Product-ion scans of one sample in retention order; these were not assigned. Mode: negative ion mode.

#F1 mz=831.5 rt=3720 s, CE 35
mz:
241.1,255.2,277.2,296.9,391.2,553.2,554.2,571.2,575.2,729.0
Relative intensity:
14,29,13,17,45,100,14,18,17,12

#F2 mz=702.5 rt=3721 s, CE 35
mz:
255.1,267.1,268.3,452.1,642.8
Relative intensity:
28,100,15,15,5

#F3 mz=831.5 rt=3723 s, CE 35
mz:
240.9,255.2,277.2,297.1,391.1,553.2,554.2,571.3,575.2,729.0
Relative intensity:
16,46,18,17,49,100,26,24,36,9

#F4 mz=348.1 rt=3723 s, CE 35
mz:
206.9,208.1,290.8,304.0,305.1
Relative intensity:
100,4,22,98,8

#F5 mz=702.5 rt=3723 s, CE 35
mz:
255.2,267.1,268.2,452.0
Relative intensity:
23,100,13,13

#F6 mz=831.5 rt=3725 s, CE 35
mz:
241.0,255.2,277.1,297.0,391.1,553.2,554.3,571.2,575.2,770.3
Relative intensity:
17,37,16,16,50,100,20,18,19,8

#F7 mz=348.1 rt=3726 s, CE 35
mz:
207.0,208.0,290.9,304.0,305.1
Relative intensity:
100,5,21,97,7

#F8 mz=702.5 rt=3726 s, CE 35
mz:
253.2,255.2,267.1,268.2,452.2,453.3
Relative intensity:
4,28,100,16,16,5

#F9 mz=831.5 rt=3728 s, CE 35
mz:
241.0,255.2,277.2,297.1,391.1,413.2,553.2,554.1,571.2,575.2
Relative intensity:
16,37,11,14,51,7,100,18,18,24

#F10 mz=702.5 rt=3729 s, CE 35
mz:
255.2,256.1,267.2,268.3,452.2
Relative intensity:
30,5,100,15,12

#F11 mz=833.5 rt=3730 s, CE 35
mz:
240.9,255.2,297.1,391.2,553.2,554.2,571.3,575.3,599.4,786.8
Relative intensity:
15,38,10,56,100,28,19,15,19,9

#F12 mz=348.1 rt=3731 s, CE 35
mz:
206.9,208.0,290.9,304.0,305.1
Relative intensity:
91,8,19,100,12

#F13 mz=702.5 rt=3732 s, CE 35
mz:
255.3,256.2,267.1,268.2,452.3,453.2,642.8
Relative intensity:
30,5,100,12,12,5,4

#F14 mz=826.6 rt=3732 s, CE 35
mz:
764.3,765.3,766.3,767.3
Relative intensity:
65,33,100,29

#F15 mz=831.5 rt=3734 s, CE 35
mz:
241.0,255.1,277.2,297.0,391.1,553.2,554.2,571.3,575.3,728.8
Relative intensity:
16,36,18,17,57,100,22,17,25,13

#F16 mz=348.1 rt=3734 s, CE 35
mz:
207.0,291.0,304.0,305.2
Relative intensity:
96,20,100,7

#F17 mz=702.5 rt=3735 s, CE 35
mz:
255.2,267.2,268.3,452.3
Relative intensity:
27,100,16,16

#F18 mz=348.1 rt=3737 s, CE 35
mz:
207.0,208.0,290.8,304.0,305.1
Relative intensity:
99,5,19,100,6

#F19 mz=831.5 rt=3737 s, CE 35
mz:
241.0,255.2,277.2,297.0,391.1,413.1,553.2,554.3,571.3,575.2
Relative intensity:
15,39,15,16,48,10,100,18,25,29

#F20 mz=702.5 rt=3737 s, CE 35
mz:
255.2,256.3,267.2,268.3,452.1,683.6
Relative intensity:
27,4,100,13,12,6

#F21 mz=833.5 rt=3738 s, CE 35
mz:
241.1,255.2,279.2,297.1,391.1,553.2,554.2,571.3,575.2,599.2
Relative intensity:
20,35,10,13,54,100,26,24,17,24

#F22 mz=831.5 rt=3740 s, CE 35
mz:
240.9,255.1,277.2,391.1,413.1,553.2,554.3,571.2,575.2,728.5
Relative intensity:
19,34,14,65,11,100,23,27,33,13

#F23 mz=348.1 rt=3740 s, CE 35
mz:
207.0,208.0,291.0,304.0,305.1
Relative intensity:
98,4,20,100,5

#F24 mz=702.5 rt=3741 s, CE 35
mz:
255.2,267.2,268.1,452.2
Relative intensity:
34,100,14,14

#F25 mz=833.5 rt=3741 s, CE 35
mz:
241.1,255.3,297.1,391.0,553.2,554.3,571.3,575.2,577.2,599.4
Relative intensity:
15,44,15,56,100,23,23,12,11,19

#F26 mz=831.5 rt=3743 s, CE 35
mz:
241.0,255.2,277.2,297.0,391.1,553.2,554.2,571.3,575.1,728.7
Relative intensity:
22,34,15,17,79,100,19,22,23,13

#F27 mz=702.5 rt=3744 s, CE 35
mz:
255.3,267.2,268.3,452.2,460.9,685.5
Relative intensity:
29,100,13,17,5,5

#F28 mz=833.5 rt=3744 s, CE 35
mz:
241.0,255.2,297.1,391.2,392.3,553.2,554.2,571.2,575.2,599.3
Relative intensity:
11,44,17,67,9,100,26,19,13,19

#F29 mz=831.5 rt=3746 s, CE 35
mz:
240.9,255.3,277.2,297.0,391.1,392.2,553.2,554.4,571.3,575.1
Relative intensity:
19,39,18,24,80,16,100,27,30,30

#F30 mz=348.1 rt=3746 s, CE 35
mz:
207.0,208.1,290.8,304.0,305.1
Relative intensity:
99,4,19,100,7

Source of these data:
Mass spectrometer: Thermo Scientific LTQ FT
